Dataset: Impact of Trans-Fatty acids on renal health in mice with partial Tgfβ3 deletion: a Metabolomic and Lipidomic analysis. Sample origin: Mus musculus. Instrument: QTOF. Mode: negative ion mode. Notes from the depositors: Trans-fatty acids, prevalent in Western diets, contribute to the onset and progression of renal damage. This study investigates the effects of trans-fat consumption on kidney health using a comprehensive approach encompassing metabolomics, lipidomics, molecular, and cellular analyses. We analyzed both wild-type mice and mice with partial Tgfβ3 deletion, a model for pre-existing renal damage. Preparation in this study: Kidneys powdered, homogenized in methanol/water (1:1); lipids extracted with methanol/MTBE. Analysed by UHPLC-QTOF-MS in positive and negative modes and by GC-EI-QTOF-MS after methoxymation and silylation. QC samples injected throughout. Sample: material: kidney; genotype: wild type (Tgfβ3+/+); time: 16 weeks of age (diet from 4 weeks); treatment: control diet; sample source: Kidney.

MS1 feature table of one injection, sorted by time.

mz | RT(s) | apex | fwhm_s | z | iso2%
1025.585 | 1114 | 1.8e3 | 57 | 1 | -
989.622 | 1114 | 1.2e3 | 64 | - | -
1003.602 | 1115 | 3.4e3 | 58 | - | -
130.889 | 1115 | 1.1e3 | 10 | - | -
1002.597 | 1116 | 3.1e3 | 63 | - | -
265.972 | 1116 | 2.4e3 | 410 | - | -
797.653 | 1116 | 1.9e3 | 58 | - | -
1112.172 | 1116 | 1.6e3 | 168 | 1 | -
1096.194 | 1116 | 1.4e3 | 185 | - | -
987.631 | 1116 | 1.3e3 | 55 | - | -
1070.584 | 1116 | 1.2e3 | 62 | - | -
1092.566 | 1117 | 1.2e3 | 50 | 1 | -
957.600 | 1117 | 1.1e3 | 63 | - | -
1061.635 | 1118 | 1.6e3 | 58 | - | -
993.649 | 1119 | 3.9e3 | 57 | 1 | 24
924.674 | 1119 | 1.8e3 | 13 | - | -
988.621 | 1120 | 2.0e3 | 56 | - | -
955.603 | 1121 | 1.1e3 | 10 | 1 | -
682.591 | 1122 | 4.2e3 | 11 | - | -
760.606 | 1122 | 3.4e3 | 9 | 1 | -
774.557 | 1122 | 2.7e3 | 11 | - | -
646.614 | 1122 | 2.5e3 | 10 | 1 | -
776.555 | 1122 | 2.5e3 | 12 | 1 | -
684.592 | 1122 | 2.1e3 | 12 | 1 | -
762.588 | 1122 | 1.4e3 | 11 | 1 | -
810.683 | 1122 | 1.2e3 | 10 | - | -
859.524 | 1122 | 1.1e3 | 11 | 1 | -
771.480 | 1124 | 1.5e3 | 13 | 1 | 79
757.516 | 1124 | 1.5e3 | 16 | 1 | -
792.416 | 1125 | 2.2e3 | 14 | 1 | -
812.474 | 1125 | 1.5e3 | 15 | 1 | -
802.445 | 1126 | 2.7e3 | 14 | 1 | 52
784.515 | 1126 | 2.1e3 | 13 | - | -
202.930 | 1126 | 1.3e3 | 35 | - | -
861.668 | 1127 | 1.2e3 | 8 | - | -
816.577 | 1127 | 1.1e3 | 66 | - | -
794.415 | 1128 | 1.5e3 | 13 | - | -
220.976 | 1129 | 4.0e3 | 483 | - | -
166.866 | 1129 | 1.4e3 | 264 | - | -
822.603 | 1129 | 1.1e3 | 18 | - | -
681.058 | 1130 | 1.9e3 | 370 | - | -
847.678 | 1131 | 3.7e3 | 49 | - | -
976.607 | 1131 | 1.0e3 | 27 | - | -
668.619 | 1132 | 3.6e3 | 12 | 1 | -
914.665 | 1132 | 1.4e3 | 43 | - | -
920.650 | 1133 | 1.4e3 | 18 | 1 | -
255.941 | 1133 | 1.1e3 | 43 | - | -
534.019 | 1134 | 1.6e3 | 112 | - | -
913.661 | 1135 | 2.5e3 | 49 | - | -
386.983 | 1135 | 1.1e3 | 195 | - | -
848.665 | 1136 | 1.0e3 | 21 | - | -
329.029 | 1137 | 1.5e3 | 254 | - | -
756.591 | 1137 | 1.1e3 | 29 | - | -
233.861 | 1137 | 1.1e3 | 50 | - | -
673.556 | 1139 | 1.7e3 | 13 | 1 | -
99.945 | 1139 | 1.0e3 | 28 | - | -
789.543 | 1141 | 3.3e3 | 14 | 1 | -
762.585 | 1141 | 3.0e3 | 11 | 1 | -
859.524 | 1141 | 2.4e3 | 11 | 1 | -
939.598 | 1141 | 1.1e3 | 10 | - | -
126.936 | 1142 | 1.3e3 | 209 | - | -
771.481 | 1143 | 3.1e3 | 12 | 1 | 75
787.537 | 1143 | 1.0e3 | 14 | - | -
734.372 | 1143 | 1.0e3 | 97 | - | -
255.010 | 1144 | 1.5e3 | 339 | - | -
779.541 | 1150 | 3.8e3 | 10 | 1 | -
769.508 | 1150 | 1.7e3 | 13 | - | -
1027.127 | 1150 | 1.0e3 | 165 | - | -
460.001 | 1151 | 1.6e3 | 292 | - | -
355.029 | 1154 | 3.9e3 | 241 | - | -
765.623 | 1154 | 1.1e3 | 21 | - | -
672.026 | 1154 | 1.1e3 | 137 | - | -
608.038 | 1155 | 1.4e3 | 276 | - | -
1103.141 | 1155 | 1.4e3 | 144 | - | -
180.917 | 1155 | 1.1e3 | 98 | - | -
1116.140 | 1157 | 1.8e3 | 168 | 1 | -
1028.123 | 1157 | 1.1e3 | 217 | 1 | 83
523.989 | 1159 | 1.1e3 | 59 | - | -
459.003 | 1160 | 2.6e3 | 270 | - | -
385.981 | 1161 | 3.9e3 | 275 | - | -
533.021 | 1161 | 2.1e3 | 273 | - | -
1115.145 | 1161 | 1.7e3 | 172 | - | -
1098.189 | 1161 | 1.2e3 | 169 | - | -
871.691 | 1162 | 1.7e3 | 29 | - | -
1100.147 | 1162 | 1.5e3 | 195 | 1 | -
201.896 | 1162 | 1.1e3 | 73 | - | -
886.654 | 1162 | 1.0e3 | 30 | - | -
339.988 | 1163 | 2.3e3 | 289 | - | -
779.560 | 1163 | 1.0e3 | 15 | - | -
682.056 | 1164 | 1.4e3 | 221 | - | -
607.039 | 1166 | 1.7e3 | 248 | - | -
413.000 | 1166 | 1.3e3 | 271 | - | -
1102.141 | 1167 | 1.8e3 | 174 | - | -
243.890 | 1167 | 1.2e3 | 278 | - | -
110.983 | 1168 | 1.1e3 | 16 | - | -
911.657 | 1168 | 1.0e3 | 49 | 1 | -
301.932 | 1169 | 1.6e3 | 167 | - | -
198.892 | 1170 | 1.2e3 | 80 | - | -
1004.612 | 1171 | 3.3e3 | 45 | - | -
989.645 | 1171 | 1.4e3 | 64 | - | -
1072.600 | 1171 | 1.2e3 | 46 | - | -
799.670 | 1172 | 2.0e3 | 39 | - | -
1111.175 | 1172 | 1.9e3 | 170 | - | -
849.663 | 1172 | 1.9e3 | 38 | - | -
1097.194 | 1172 | 1.3e3 | 182 | - | -
1005.618 | 1173 | 3.4e3 | 47 | 1 | -
990.636 | 1173 | 2.1e3 | 49 | 1 | -
1114.147 | 1173 | 1.7e3 | 168 | - | -
888.118 | 1173 | 1.1e3 | 293 | - | -
995.664 | 1174 | 4.0e3 | 48 | 1 | 23
1027.601 | 1174 | 1.6e3 | 46 | - | -
1126.168 | 1175 | 2.6e3 | 167 | - | -
1063.651 | 1175 | 1.5e3 | 50 | 1 | -
1095.588 | 1175 | 1.2e3 | 47 | - | -
959.614 | 1175 | 1.1e3 | 44 | - | -
876.685 | 1175 | 1.1e3 | 77 | - | -
90.998 | 1175 | 1.0e3 | 27 | - | -
1094.582 | 1175 | 1.0e3 | 37 | - | -
1118.137 | 1176 | 1.0e3 | 165 | - | -
311.962 | 1177 | 1.2e3 | 360 | - | -
256.936 | 1177 | 1.1e3 | 8 | - | -
1104.135 | 1177 | 1.1e3 | 156 | - | -
800.673 | 1177 | 1.0e3 | 46 | - | -
1127.168 | 1178 | 1.7e3 | 184 | 1 | -
1026.595 | 1178 | 1.1e3 | 41 | - | -
794.431 | 1179 | 2.9e3 | 12 | 1 | 77
800.511 | 1179 | 1.3e3 | 10 | - | -
804.461 | 1180 | 4.4e3 | 12 | 1 | 35
1124.169 | 1180 | 3.1e3 | 164 | - | -
1110.174 | 1180 | 1.9e3 | 162 | - | -
1073.604 | 1180 | 1.1e3 | 51 | - | -
814.489 | 1181 | 2.8e3 | 11 | 1 | -
790.481 | 1181 | 1.5e3 | 8 | - | -
706.636 | 1181 | 1.4e3 | 12 | 1 | -
759.537 | 1181 | 1.2e3 | 10 | - | -
850.665 | 1181 | 1.1e3 | 36 | - | -
814.100 | 1184 | 1.2e3 | 293 | - | -
330.952 | 1185 | 1.1e3 | 13 | - | -
648.630 | 1190 | 4.1e3 | 11 | 1 | -
776.572 | 1190 | 3.3e3 | 10 | 1 | 105
762.622 | 1190 | 3.1e3 | 10 | 1 | -
1125.169 | 1190 | 2.9e3 | 167 | - | -
773.495 | 1190 | 2.6e3 | 11 | 1 | 64
791.556 | 1190 | 2.3e3 | 10 | 1 | -
861.540 | 1190 | 2.2e3 | 13 | 1 | -
780.577 | 1190 | 1.5e3 | 10 | 1 | -
255.942 | 1190 | 1.0e3 | 36 | - | -
764.599 | 1191 | 1.8e3 | 12 | 1 | -
1080.721 | 1191 | 1.4e3 | 20 | 1 | -
1094.928 | 1192 | 1.5e3 | 370 | - | -
919.673 | 1193 | 3.3e3 | 17 | 1 | -
172.866 | 1197 | 1.0e3 | 13 | - | -
1184.192 | 1201 | 1.5e3 | 154 | - | -
328.980 | 1201 | 1.1e3 | 9 | - | -
783.590 | 1202 | 1.2e3 | 11 | 1 | -
818.068 | 1202 | 1.1e3 | 161 | - | -
1174.165 | 1203 | 1.8e3 | 136 | 1 | -
421.841 | 1204 | 1.0e3 | 15 | - | -
295.991 | 1207 | 1.6e3 | 319 | - | -
670.029 | 1208 | 1.4e3 | 268 | - | -
878.088 | 1209 | 1.1e3 | 238 | - | -
374.955 | 1210 | 2.1e3 | 226 | - | -
188.947 | 1210 | 1.3e3 | 41 | - | -
121.029 | 1212 | 1.5e3 | 24 | - | -
697.654 | 1213 | 1.9e3 | 10 | - | -
93.035 | 1213 | 1.0e3 | 13 | - | -
236.949 | 1213 | 1.0e3 | 13 | - | -
522.991 | 1213 | 1.0e3 | 73 | - | -
1185.192 | 1214 | 1.7e3 | 149 | - | -
68.996 | 1214 | 1.3e3 | 60 | - | -
447.975 | 1215 | 2.8e3 | 278 | - | -
225.916 | 1215 | 1.3e3 | 202 | - | -
1177.159 | 1216 | 1.3e3 | 163 | - | -
293.987 | 1219 | 2.4e3 | 296 | - | -
123.878 | 1219 | 1.1e3 | 116 | - | -
178.911 | 1219 | 1.0e3 | 33 | - | -
328.956 | 1220 | 3.3e3 | 238 | - | -
375.951 | 1221 | 4.0e3 | 238 | 1 | -
254.936 | 1221 | 3.6e3 | 273 | - | -
256.934 | 1221 | 1.7e3 | 281 | - | -
255.940 | 1221 | 1.3e3 | 44 | - | -
720.651 | 1221 | 1.1e3 | 8 | - | -
244.984 | 1221 | 1.1e3 | 29 | - | -
336.859 | 1221 | 1.0e3 | 6 | - | -
299.935 | 1222 | 3.3e3 | 256 | - | -
521.991 | 1222 | 1.9e3 | 237 | - | -
596.009 | 1223 | 1.6e3 | 239 | - | -
740.678 | 1224 | 1.3e3 | 19 | - | -
356.029 | 1224 | 1.1e3 | 154 | - | -
188.932 | 1225 | 1.2e3 | 14 | - | -
329.958 | 1225 | 1.2e3 | 159 | - | -
448.976 | 1225 | 1.1e3 | 214 | - | -
708.652 | 1226 | 1.6e3 | 13 | 1 | -
233.947 | 1226 | 1.1e3 | 13 | - | -
363.927 | 1226 | 1.0e3 | 77 | - | -
1188.168 | 1227 | 1.6e3 | 144 | - | -
449.971 | 1227 | 1.5e3 | 244 | - | -
523.989 | 1229 | 1.3e3 | 118 | - | -
160.975 | 1229 | 1.2e3 | 5 | - | -
598.007 | 1231 | 1.1e3 | 203 | - | -
150.962 | 1232 | 1.1e3 | 80 | - | -
188.948 | 1233 | 1.2e3 | 5 | - | -
370.003 | 1234 | 2.4e3 | 288 | - | -
236.948 | 1234 | 1.3e3 | 63 | - | -
656.033 | 1234 | 1.0e3 | 26 | - | -
746.045 | 1235 | 1.0e3 | 184 | - | -
1186.189 | 1237 | 1.4e3 | 178 | - | -
93.035 | 1237 | 1.2e3 | 18 | - | -
188.933 | 1237 | 1.2e3 | 8 | - | -
1191.159 | 1237 | 1.2e3 | 155 | - | -
1171.212 | 1237 | 1.2e3 | 139 | - | -
1178.155 | 1237 | 1.1e3 | 155 | - | -
1032.562 | 1238 | 1.1e3 | 6 | - | -
328.981 | 1239 | 1.4e3 | 10 | - | -
336.870 | 1239 | 1.2e3 | 18 | - | -
1200.187 | 1240 | 1.8e3 | 167 | - | -
149.908 | 1240 | 1.1e3 | 31 | - | -
1176.161 | 1241 | 1.8e3 | 154 | - | -
305.863 | 1241 | 1.3e3 | 50 | - | -
147.964 | 1242 | 2.6e3 | 290 | - | -
1190.160 | 1242 | 1.5e3 | 161 | - | -
281.951 | 1242 | 1.0e3 | 23 | - | -
1201.186 | 1243 | 1.6e3 | 159 | - | -
86.977 | 1243 | 1.0e3 | 37 | - | -
188.946 | 1244 | 1.6e3 | 22 | - | -
188.933 | 1244 | 1.1e3 | 6 | - | -
444.018 | 1244 | 1.1e3 | 191 | - | -
143.938 | 1245 | 1.3e3 | 41 | - | -
1172.206 | 1245 | 1.1e3 | 143 | - | -
184.889 | 1245 | 1.0e3 | 23 | - | -
1187.187 | 1246 | 1.0e3 | 135 | - | -
494.876 | 1247 | 1.2e3 | 146 | - | -
666.065 | 1247 | 1.2e3 | 288 | - | -
117.935 | 1247 | 1.0e3 | 58 | - | -
110.978 | 1248 | 1.9e3 | 14 | - | -
148.917 | 1248 | 1.2e3 | 8 | - | -
1170.212 | 1248 | 1.1e3 | 149 | - | -
336.859 | 1249 | 1.3e3 | 7 | - | -
236.944 | 1250 | 1.2e3 | 12 | - | -
1189.165 | 1251 | 1.5e3 | 175 | - | -
254.986 | 1252 | 1.1e3 | 28 | - | -
1202.184 | 1252 | 1.0e3 | 157 | - | -
1199.189 | 1253 | 2.0e3 | 169 | - | -
291.884 | 1253 | 1.1e3 | 32 | - | -
219.967 | 1255 | 2.2e3 | 361 | - | -
722.667 | 1256 | 1.9e3 | 19 | 1 | -
744.048 | 1257 | 1.2e3 | 285 | - | -
365.890 | 1257 | 1.2e3 | 51 | - | -
188.942 | 1258 | 1.4e3 | 8 | - | -
376.950 | 1258 | 1.1e3 | 52 | - | -
180.914 | 1261 | 1.5e3 | 15 | - | -
307.968 | 1261 | 1.1e3 | 12 | - | -
188.947 | 1262 | 1.6e3 | 33 | - | -
371.003 | 1262 | 1.1e3 | 41 | - | -
178.950 | 1263 | 1.3e3 | 53 | - | -
123.878 | 1263 | 1.0e3 | 8 | - | -
336.874 | 1264 | 1.4e3 | 13 | - | -
219.951 | 1264 | 1.1e3 | 17 | - | -
453.790 | 1264 | 1.0e3 | 16 | - | -
255.941 | 1266 | 1.2e3 | 73 | - | -
305.866 | 1267 | 1.1e3 | 5 | - | -
1198.188 | 1269 | 2.2e3 | 160 | - | -
188.933 | 1269 | 1.5e3 | 33 | - | -
236.927 | 1270 | 1.5e3 | 10 | - | -
143.940 | 1272 | 1.4e3 | 12 | - | -
281.950 | 1272 | 1.1e3 | 16 | - | -
188.888 | 1272 | 1.0e3 | 11 | - | -
180.900 | 1273 | 2.7e3 | 108 | - | -
97.946 | 1273 | 1.2e3 | 83 | - | -
306.912 | 1275 | 1.1e3 | 40 | - | -
1249.183 | 1276 | 1.4e3 | 131 | 1 | 90
1258.210 | 1276 | 1.1e3 | 145 | 1 | -
248.883 | 1276 | 1.1e3 | 50 | - | -
92.902 | 1277 | 1.1e3 | 159 | - | -
239.904 | 1277 | 1.0e3 | 72 | - | -
297.901 | 1277 | 1.0e3 | 17 | - | -
191.952 | 1278 | 2.8e3 | 263 | - | -
180.914 | 1278 | 1.6e3 | 12 | - | -
152.898 | 1278 | 1.5e3 | 156 | - | -
324.890 | 1278 | 1.4e3 | 77 | - | -
489.829 | 1278 | 1.1e3 | 47 | - | -
233.946 | 1278 | 1.1e3 | 26 | - | -
291.885 | 1280 | 1.1e3 | 15 | - | -
136.863 | 1282 | 1.1e3 | 15 | - | -
222.950 | 1284 | 1.4e3 | 40 | - | -
768.710 | 1284 | 1.3e3 | 22 | - | -
341.109 | 1286 | 1.4e3 | 802 | - | -
116.986 | 1286 | 1.3e3 | 46 | - | -
213.916 | 1286 | 1.1e3 | 172 | - | -
340.203 | 1286 | 1.0e3 | 36 | - | -
342.848 | 1287 | 1.2e3 | 21 | - | -
201.894 | 1288 | 1.1e3 | 6 | - | -
143.937 | 1290 | 1.6e3 | 57 | - | -
522.989 | 1290 | 1.1e3 | 30 | - | -
365.890 | 1290 | 1.0e3 | 46 | - | -
291.888 | 1290 | 1.0e3 | 12 | - | -
804.069 | 1293 | 1.1e3 | 222 | - | -
289.936 | 1294 | 1.1e3 | 48 | - | -
180.974 | 1295 | 4.2e3 | 15 | - | -
455.791 | 1295 | 1.1e3 | 13 | - | -
1275.205 | 1296 | 1.0e3 | 153 | - | -
1263.185 | 1297 | 1.1e3 | 107 | 1 | -
330.894 | 1298 | 1.2e3 | 89 | - | -
148.917 | 1299 | 1.4e3 | 60 | - | -
222.950 | 1299 | 1.2e3 | 28 | - | -
233.942 | 1299 | 1.1e3 | 10 | - | -
274.863 | 1299 | 1.0e3 | 22 | - | -
181.992 | 1299 | 1.0e3 | 9 | - | -
305.863 | 1301 | 1.5e3 | 35 | - | -
291.884 | 1301 | 1.1e3 | 58 | - | -
248.884 | 1302 | 1.0e3 | 6 | - | -
1260.208 | 1303 | 1.2e3 | 155 | - | -
180.913 | 1304 | 1.5e3 | 17 | - | -
188.947 | 1305 | 1.7e3 | 58 | - | -
305.862 | 1306 | 1.6e3 | 40 | - | -
225.916 | 1306 | 1.1e3 | 33 | - | -
1272.207 | 1308 | 1.3e3 | 153 | - | -
339.876 | 1308 | 1.0e3 | 52 | - | -
350.861 | 1309 | 1.4e3 | 188 | - | -
181.992 | 1309 | 1.3e3 | 29 | - | -
1274.206 | 1314 | 1.5e3 | 161 | - | -
489.827 | 1314 | 1.4e3 | 33 | - | -
236.949 | 1314 | 1.2e3 | 15 | - | -
374.985 | 1315 | 1.2e3 | 69 | - | -
740.082 | 1315 | 1.1e3 | 317 | - | -
141.889 | 1316 | 1.1e3 | 36 | - | -
180.974 | 1317 | 4.1e3 | 7 | - | -
1248.184 | 1317 | 1.2e3 | 133 | - | -
1262.190 | 1317 | 1.2e3 | 130 | - | -
174.998 | 1317 | 1.1e3 | 10 | - | -
260.916 | 1317 | 1.1e3 | 54 | - | -
1273.208 | 1320 | 1.4e3 | 146 | - | -
248.885 | 1320 | 1.3e3 | 44 | - | -
305.865 | 1320 | 1.3e3 | 12 | - | -
104.996 | 1320 | 1.1e3 | 13 | - | -
384.862 | 1320 | 1.0e3 | 21 | - | -
386.982 | 1321 | 1.1e3 | 31 | - | -
573.790 | 1321 | 1.0e3 | 27 | - | -
118.944 | 1322 | 1.5e3 | 158 | - | -
474.979 | 1322 | 1.0e3 | 39 | - | -
150.962 | 1323 | 1.1e3 | 63 | - | -
239.904 | 1323 | 1.0e3 | 34 | - | -
482.814 | 1324 | 1.6e3 | 165 | - | -
190.888 | 1324 | 1.0e3 | 28 | - | -
213.916 | 1326 | 1.1e3 | 69 | - | -
296.990 | 1327 | 1.6e3 | 195 | - | -
339.875 | 1327 | 1.1e3 | 62 | - | -
342.847 | 1327 | 1.0e3 | 28 | - | -
144.923 | 1327 | 1.0e3 | 34 | - | -
424.983 | 1327 | 1.0e3 | 12 | - | -
924.938 | 1329 | 1.0e3 | 25 | - | -
336.867 | 1331 | 1.8e3 | 42 | - | -
309.858 | 1331 | 1.2e3 | 167 | - | -
162.933 | 1331 | 1.0e3 | 13 | - | -
474.838 | 1332 | 1.2e3 | 20 | - | -
265.000 | 1332 | 1.1e3 | 18 | - | -
1261.206 | 1335 | 1.1e3 | 95 | - | -
308.860 | 1336 | 1.5e3 | 151 | - | -
147.893 | 1336 | 1.1e3 | 13 | - | -
143.937 | 1337 | 1.5e3 | 18 | - | -
148.917 | 1337 | 1.3e3 | 33 | - | -
281.950 | 1337 | 1.1e3 | 5 | - | -
365.888 | 1337 | 1.1e3 | 14 | - | -
116.986 | 1338 | 1.3e3 | 28 | - | -
70.999 | 1338 | 1.1e3 | 79 | - | -
1334.227 | 1339 | 1.1e3 | 33 | - | -
682.056 | 1339 | 1.0e3 | 22 | - | -
468.831 | 1341 | 1.1e3 | 160 | - | -
174.998 | 1341 | 1.1e3 | 35 | - | -
494.874 | 1342 | 1.0e3 | 34 | - | -
1324.199 | 1343 | 1.0e3 | 123 | 1 | -
796.738 | 1343 | 1.0e3 | 10 | - | -
128.933 | 1344 | 1.2e3 | 132 | - | -
236.927 | 1344 | 1.2e3 | 69 | - | -
188.933 | 1345 | 1.8e3 | 58 | - | -
521.775 | 1347 | 1.1e3 | 183 | - | -
61.989 | 1347 | 1.1e3 | 13 | - | -
573.788 | 1347 | 1.0e3 | 10 | - | -
378.981 | 1348 | 1.7e3 | 112 | - | -
110.978 | 1349 | 1.9e3 | 172 | - | -
324.889 | 1349 | 1.8e3 | 62 | - | -
104.996 | 1349 | 1.4e3 | 46 | - | -
523.778 | 1350 | 1.0e3 | 118 | - | -
336.861 | 1351 | 2.2e3 | 26 | - | -
344.863 | 1351 | 1.1e3 | 61 | - | -
840.954 | 1351 | 1.0e3 | 46 | - | -
267.934 | 1351 | 1.0e3 | 29 | - | -
1348.224 | 1352 | 1.1e3 | 101 | - | -
862.945 | 1352 | 1.0e3 | 9 | - | -
412.990 | 1353 | 1.1e3 | 28 | - | -
422.971 | 1353 | 1.1e3 | 42 | - | -
460.987 | 1354 | 1.3e3 | 100 | - | -
92.903 | 1354 | 1.2e3 | 66 | - | -
306.911 | 1354 | 1.2e3 | 113 | - | -
270.978 | 1354 | 1.1e3 | 55 | - | -
218.985 | 1355 | 1.8e3 | 133 | - | -
170.988 | 1355 | 1.6e3 | 102 | - | -
384.862 | 1355 | 1.1e3 | 31 | - | -
268.897 | 1355 | 1.0e3 | 10 | - | -
263.866 | 1356 | 2.7e3 | 695 | - | -
